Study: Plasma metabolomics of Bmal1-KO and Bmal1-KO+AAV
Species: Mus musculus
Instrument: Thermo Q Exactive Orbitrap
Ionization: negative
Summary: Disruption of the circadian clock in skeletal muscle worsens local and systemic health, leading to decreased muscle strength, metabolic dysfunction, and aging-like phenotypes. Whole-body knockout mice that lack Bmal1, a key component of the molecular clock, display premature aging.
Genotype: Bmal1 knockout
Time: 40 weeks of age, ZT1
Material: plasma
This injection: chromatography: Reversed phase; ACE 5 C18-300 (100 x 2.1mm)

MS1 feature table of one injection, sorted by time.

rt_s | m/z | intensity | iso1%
93 | 285.071 | 1.0e5 | -
94 | 174.040 | 8.7e5 | 7
94 | 311.049 | 5.2e5 | -
94 | 218.982 | 2.6e5 | -
94 | 301.020 | 2.3e5 | 12
94 | 355.075 | 6.1e5 | 15
95 | 153.030 | 5.1e5 | 7
95 | 227.103 | 7.2e5 | 12
95 | 134.047 | 4.3e5 | 6
95 | 133.014 | 5.8e5 | 5
96 | 236.971 | 2.3e5 | 6
96 | 154.996 | 9.9e4 | -
96 | 223.075 | 1.1e5 | -
97 | 115.003 | 1.2e5 | -
97 | 224.999 | 1.7e5 | 7
97 | 171.077 | 1.5e5 | -
98 | 203.997 | 2.7e5 | -
98 | 206.049 | 1.4e5 | -
99 | 215.017 | 1.1e5 | -
99 | 169.012 | 1.0e5 | -
99 | 259.043 | 1.4e5 | -
99 | 206.972 | 9.6e4 | -
100 | 135.012 | 2.9e5 | 5
101 | 311.098 | 2.6e5 | 14
101 | 287.075 | 2.0e5 | -
101 | 285.058 | 6.8e5 | 11
101 | 188.993 | 1.9e5 | 6
102 | 199.022 | 5.7e5 | 7
102 | 267.009 | 1.3e5 | 8
102 | 216.012 | 9.9e4 | -
102 | 91.028 | 1.1e5 | -
102 | 212.065 | 9.9e4 | -
103 | 144.078 | 6.6e5 | 6
103 | 217.083 | 2.0e5 | 9
103 | 139.051 | 9.8e4 | -
103 | 334.114 | 2.4e5 | 13
103 | 374.120 | 1.1e5 | 17
103 | 130.051 | 6.1e5 | 7
104 | 292.104 | 5.9e5 | 12
104 | 278.054 | 5.6e5 | 9
